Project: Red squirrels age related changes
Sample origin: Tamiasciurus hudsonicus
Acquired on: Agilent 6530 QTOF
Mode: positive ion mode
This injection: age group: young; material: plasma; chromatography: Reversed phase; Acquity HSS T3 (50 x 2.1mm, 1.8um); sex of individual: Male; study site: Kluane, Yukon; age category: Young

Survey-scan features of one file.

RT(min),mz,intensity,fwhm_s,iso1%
0.50,84.960,2.7e4,4,-
0.51,110.009,9.3e5,3,16
0.51,151.036,3.9e5,3,18
0.51,125.986,8.2e4,4,-
0.52,223.989,7.1e4,3,-
0.52,147.114,3.0e4,3,6
0.54,272.945,3.1e4,2,20
0.54,408.920,2.7e4,2,18
0.55,430.915,7.0e4,3,7
0.55,702.863,3.3e4,2,-
0.55,770.851,2.8e4,2,-
0.55,838.838,2.5e4,2,-
0.55,634.876,2.4e4,2,-
0.56,226.952,3.5e5,3,4
0.56,90.977,1.5e5,3,1
0.56,158.964,1.1e5,3,3
0.56,362.927,6.1e4,3,-
0.56,498.902,3.6e4,3,9
0.56,566.889,3.3e4,2,-
0.56,242.926,2.4e4,3,-
0.57,164.921,2.3e4,2,-
0.57,216.924,9.8e4,2,-
0.57,218.921,3.3e4,2,-
0.58,80.948,6.0e4,4,-
0.58,206.894,2.3e4,4,-
0.60,280.092,9.4e4,3,9
0.60,296.066,2.6e4,2,-
0.64,205.043,6.6e4,3,-
0.65,61.023,4.2e5,2,2
0.65,193.132,1.4e5,2,9
0.65,151.122,1.2e5,2,7
0.65,136.027,4.6e4,3,-
0.65,121.051,4.2e4,3,-
0.65,76.057,3.3e4,2,-
0.66,154.037,4.5e4,3,-
0.66,249.133,2.3e4,3,15
0.67,132.056,2.2e5,3,4
0.67,178.982,4.7e4,3,-
0.67,116.049,5.4e5,2,6
0.67,70.047,1.1e5,2,5
0.67,263.173,9.1e4,2,14
0.67,138.030,6.5e4,2,9
0.67,221.162,5.3e4,3,12
0.68,365.085,1.9e5,3,13
0.68,230.072,1.1e5,2,-
0.68,252.055,8.1e4,2,-
0.68,144.079,5.2e4,2,-
0.68,120.079,3.9e4,2,-
0.68,128.085,3.3e4,2,-
0.68,160.109,2.8e4,3,-
0.73,215.008,6.1e5,3,7
0.73,236.990,1.2e5,3,7
0.73,61.033,3.3e4,3,-
0.74,451.000,4.7e4,3,15
0.74,429.017,4.7e4,3,15
0.74,665.012,2.8e4,3,20
0.74,472.981,2.3e4,4,14
0.77,204.048,2.3e4,3,-
0.80,130.117,3.3e4,3,-
0.82,135.002,5.1e4,7,5
0.85,159.025,6.5e4,11,8
0.85,286.121,4.2e4,5,16
0.85,140.066,3.8e4,9,8
0.85,148.096,3.3e4,9,8
0.85,308.103,2.3e4,4,17
0.86,130.048,1.2e5,4,6
0.89,118.085,9.4e5,5,6
0.89,72.080,7.0e5,5,5
0.92,204.122,1.0e5,4,12
0.96,130.087,3.4e5,4,7
0.96,84.081,3.1e4,5,8
0.97,204.063,4.1e4,6,-
0.97,233.010,2.6e4,4,-
0.99,104.053,6.1e4,5,6
0.99,160.097,4.1e4,5,9
0.99,305.207,2.3e4,5,18
1.00,150.058,6.9e5,5,7
1.00,133.032,1.1e5,5,7
1.01,128.107,3.5e4,7,-
1.02,169.036,3.2e4,5,11
1.02,291.228,1.1e5,7,16
1.02,318.118,3.7e4,10,19
1.03,146.117,1.3e6,7,8
1.05,215.016,3.1e5,5,7
1.05,129.017,2.5e4,5,-
1.05,236.998,2.4e4,6,7
1.06,125.021,4.0e4,4,6
1.11,137.046,3.3e5,10,7
1.12,159.027,7.5e4,6,8
1.12,295.066,3.1e4,4,16
1.12,123.054,2.5e4,6,-
1.22,130.052,5.1e4,5,8
1.23,129.052,1.4e5,11,-
1.27,154.046,2.6e4,5,-
1.29,153.040,1.0e5,7,-
1.29,160.097,3.6e4,9,10
1.33,218.138,4.8e4,5,12
1.34,182.080,1.7e6,6,10
1.34,165.054,2.6e5,6,9
1.34,136.075,1.2e5,6,-
1.34,204.062,4.2e4,8,13
1.35,127.036,2.3e4,5,-
1.40,307.080,3.1e4,3,26
1.51,340.197,2.7e4,4,19
1.52,86.097,1.9e6,15,5
1.53,132.102,4.1e6,13,7
1.53,291.070,1.0e5,29,13
1.54,154.083,4.2e4,13,8
1.62,559.151,1.7e5,22,24
1.66,218.139,4.3e4,6,12
1.72,131.075,8.9e4,6,-
1.77,296.197,2.6e4,5,18
1.81,445.184,4.0e4,13,26
1.83,268.104,5.5e4,8,-
1.83,169.047,2.5e4,6,7
1.83,153.065,1.1e5,14,-
1.83,175.048,2.3e4,13,11
1.84,144.066,2.6e4,4,-
1.88,137.046,1.5e6,8,7
1.88,269.089,7.1e5,6,12
1.88,537.170,5.1e5,5,24
1.88,284.099,4.1e4,6,12
2.15,169.048,3.8e4,5,-
2.22,144.065,2.7e4,5,-
2.23,192.066,8.1e4,9,14
2.24,209.093,3.0e5,9,12
2.31,322.123,4.1e4,5,19
2.33,173.078,3.0e4,11,-
2.51,188.033,4.0e4,9,12
2.57,331.131,5.9e4,6,20
2.57,149.025,3.4e4,8,11
2.58,166.052,4.2e6,8,11
2.58,120.048,8.6e5,8,9
2.58,876.228,3.3e4,5,43
2.58,146.083,3.1e4,9,10
2.58,521.133,2.5e4,6,31
2.58,131.016,2.3e4,8,12
2.84,232.154,3.0e4,7,13
3.04,180.063,3.0e4,5,10
3.08,202.143,4.1e4,7,12
3.31,166.084,3.8e4,7,-
3.38,220.118,1.3e5,5,11
3.38,242.100,1.1e5,6,11
3.39,461.211,2.9e4,4,23
3.53,157.083,4.3e4,6,8
3.55,100.112,2.8e4,5,8
3.56,146.118,8.0e4,5,8
3.67,188.071,1.9e6,7,-
3.67,189.071,5.7e5,7,10
3.67,409.188,2.4e5,6,27
3.68,205.097,4.5e6,7,14
3.68,227.079,6.7e4,9,14
3.68,159.091,2.9e4,8,15
3.68,146.060,2.3e4,7,-
3.84,139.073,1.3e5,5,7
3.89,157.084,6.4e4,6,-
3.96,220.120,2.9e5,4,13
4.10,309.059,3.0e5,8,13
4.10,304.104,3.7e4,11,15
4.14,244.154,2.4e4,6,13
4.20,247.144,1.2e5,6,16
4.23,187.094,7.4e4,5,-
4.43,211.058,2.8e4,4,8
4.46,157.084,2.8e4,5,-
4.48,147.057,6.0e4,5,12
4.59,114.092,3.5e5,5,9
4.59,227.176,8.7e4,4,14
4.59,136.074,1.9e5,6,7
4.59,249.158,5.4e4,5,14
4.67,246.170,3.7e4,5,15
4.72,261.145,2.4e4,10,13
4.93,180.066,7.6e5,9,10
4.93,202.048,6.6e5,9,9
4.93,105.034,1.9e5,9,7
4.93,381.106,4.7e4,8,22
4.93,576.129,3.3e4,8,31
5.14,275.139,2.7e4,5,19
5.18,295.129,3.8e4,11,18
5.27,125.986,2.7e4,97,-
5.34,263.126,4.8e4,4,17
5.34,261.132,2.4e4,4,22
5.46,121.051,1.1e6,9,7
5.46,139.062,1.0e6,8,8
5.65,608.250,2.5e4,5,32
5.76,194.085,3.2e4,7,14
5.76,216.066,2.5e4,7,14
5.89,183.065,2.4e4,5,-
6.19,203.045,2.8e4,5,11
6.50,160.134,2.4e5,5,9
6.50,114.128,5.7e4,5,9
6.60,251.103,9.8e4,7,14
6.66,107.049,2.4e4,7,10
6.80,197.115,1.4e5,5,9
7.02,216.064,7.4e4,5,11
7.02,194.083,3.6e4,5,14
7.32,196.095,7.2e4,6,10
7.33,174.113,5.7e4,6,10
7.67,241.106,2.9e4,6,11
7.73,180.102,5.2e4,6,13
7.87,208.097,4.1e4,5,15
